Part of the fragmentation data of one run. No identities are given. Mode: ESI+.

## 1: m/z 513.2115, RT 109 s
250.984 10
457.151 100
513.216 39

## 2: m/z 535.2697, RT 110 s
59.064 14
105.069 3
117.071 2
119.084 15
120.088 5
256.966 2
264.125 4
264.145 2
363.180 6
365.125 4
414.956 14
475.187 3
475.286 2
476.277 3
518.260 28
518.276 16
518.305 3
535.264 100

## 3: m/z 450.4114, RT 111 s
88.114 40
433.153 11
433.168 16
433.235 4
433.254 2
450.418 100

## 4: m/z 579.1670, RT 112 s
88.114 20
89.118 2
117.009 10
215.142 1
279.115 2
391.000 5
436.181 4
467.049 4
549.163 31
549.306 12
579.173 100

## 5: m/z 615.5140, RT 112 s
89.060 17
133.086 34
134.087 7
177.111 22
178.114 7
221.138 7
327.202 5
328.207 6
371.228 5
372.230 5
415.255 80
416.257 100
452.221 6
533.342 7
598.461 25
613.530 5

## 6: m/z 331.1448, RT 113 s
91.056 6
98.986 19
149.024 9
150.030 6
176.988 5
205.105 15
219.109 7
220.123 96
223.157 7
235.149 100
313.133 12
314.145 5
331.142 18

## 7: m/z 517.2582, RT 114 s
105.065 5
119.083 68
119.105 8
235.157 15
256.965 4
457.276 20
458.292 88
458.336 21
473.278 5
500.369 5
517.255 100

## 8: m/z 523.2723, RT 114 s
59.063 20
59.073 3
521.605 12
523.272 100

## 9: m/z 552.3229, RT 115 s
88.113 34
223.085 2
387.919 3
492.161 24
552.328 100

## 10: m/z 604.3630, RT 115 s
88.113 25
207.103 2
284.140 4
473.270 5
532.338 1
604.362 100

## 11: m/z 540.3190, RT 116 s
86.097 13
104.109 22
327.197 26
532.328 100
540.326 67

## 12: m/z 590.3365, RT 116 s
100.114 7
183.041 9
229.001 19
379.103 6
435.168 100
473.263 12
491.229 24
532.330 14
590.335 55

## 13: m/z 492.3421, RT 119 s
117.009 5
165.027 7
166.033 4
183.044 14
184.045 6
229.002 38
230.006 8
230.018 4
251.046 4
307.108 5
363.162 9
380.116 5
435.172 22
436.173 100
475.300 10
475.320 6
492.342 47

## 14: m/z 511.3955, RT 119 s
86.097 4
104.108 23
105.110 6
125.000 7
184.073 100
185.076 31
328.293 6
493.349 59

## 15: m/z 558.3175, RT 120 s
104.109 13
373.231 6
417.301 81
442.180 10
473.249 7
497.197 9
532.347 19
540.294 6
540.322 38
548.310 4
558.314 100

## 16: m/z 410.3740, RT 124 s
59.064 34
71.089 6
88.114 3
101.060 2
149.019 4
151.087 2
165.096 4
169.084 2
177.087 2
238.154 2
262.979 2
279.181 4
281.161 2
289.954 2
292.138 2
327.158 3
350.064 3
374.316 3
375.210 1
375.252 3
375.273 7
375.321 2
393.144 1
393.209 2
393.313 19
410.369 100

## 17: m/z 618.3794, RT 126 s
88.113 24
531.273 1
559.169 2
618.379 100

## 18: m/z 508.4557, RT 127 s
88.112 15
321.027 8
322.030 14
323.029 12
377.084 4
378.095 30
379.096 56
434.154 8
435.159 42
491.219 100
508.458 27

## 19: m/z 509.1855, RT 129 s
57.075 2
88.114 1
147.017 2
159.083 3
223.051 10
279.120 6
321.038 3
335.192 7
379.095 7
380.079 1
380.101 1
397.066 3
397.076 1
397.087 1
436.155 2
453.129 31
492.213 2
492.236 6
509.184 100

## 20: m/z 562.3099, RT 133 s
74.097 10
88.126 5
119.084 6
133.066 6
135.085 6
244.995 4
377.096 7
393.230 1
433.158 9
441.187 4
452.177 4
461.086 4
502.089 12
502.162 12
502.271 8
502.296 7
527.357 6
531.273 16
545.304 3
562.305 100

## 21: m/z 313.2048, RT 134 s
65.041 5
91.056 69
149.022 78
149.041 11
205.085 22
295.196 100

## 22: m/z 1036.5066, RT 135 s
397.196 38
531.279 100
548.272 8
548.300 36
1018.354 11
1036.515 7

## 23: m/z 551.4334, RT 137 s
119.085 8
120.087 5
295.194 100
310.137 5
534.299 36
551.435 55

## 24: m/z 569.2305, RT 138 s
451.842 5
453.145 5
468.148 11
569.227 100

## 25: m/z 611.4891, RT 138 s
295.193 93
355.219 7
551.436 100

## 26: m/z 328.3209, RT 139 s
81.068 1
98.980 10
100.078 17
154.066 2
251.050 4
252.002 11
279.237 23
293.247 8
310.166 6
310.184 6
310.309 18
310.323 6
311.252 15
328.316 100

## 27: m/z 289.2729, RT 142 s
55.062 14
69.074 15
89.062 13
98.984 7
107.069 31
107.074 18
138.133 8
149.093 87
163.118 32
187.944 15
190.090 5
226.198 5
226.222 21
230.210 5
254.217 100
271.203 12
272.111 23
272.229 29

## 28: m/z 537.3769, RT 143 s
71.087 5
133.085 6
147.021 5
147.065 5
169.027 6
177.111 5
257.078 4
281.057 10
282.050 8
321.028 31
377.090 65
416.053 4
433.155 14
433.194 4
450.271 12
477.210 11
481.127 9
503.289 6
504.097 10
520.145 9
520.348 20
520.372 6
521.233 4
527.171 4
528.865 100
529.365 14
537.380 44

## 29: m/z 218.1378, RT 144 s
54.990 5
97.991 8
98.975 100
99.011 6
140.003 22
158.013 41
159.040 9
165.089 8
183.102 20
183.143 8
201.113 26
218.139 17

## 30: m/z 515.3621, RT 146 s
89.063 11
124.997 5
133.084 10
221.135 4
345.136 11
389.160 9
411.161 7
411.182 4
411.203 5
428.255 24
455.145 7
477.215 10
498.339 40
506.847 100
506.884 16
507.399 5
515.359 63

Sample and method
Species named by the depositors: Homo sapiens
Data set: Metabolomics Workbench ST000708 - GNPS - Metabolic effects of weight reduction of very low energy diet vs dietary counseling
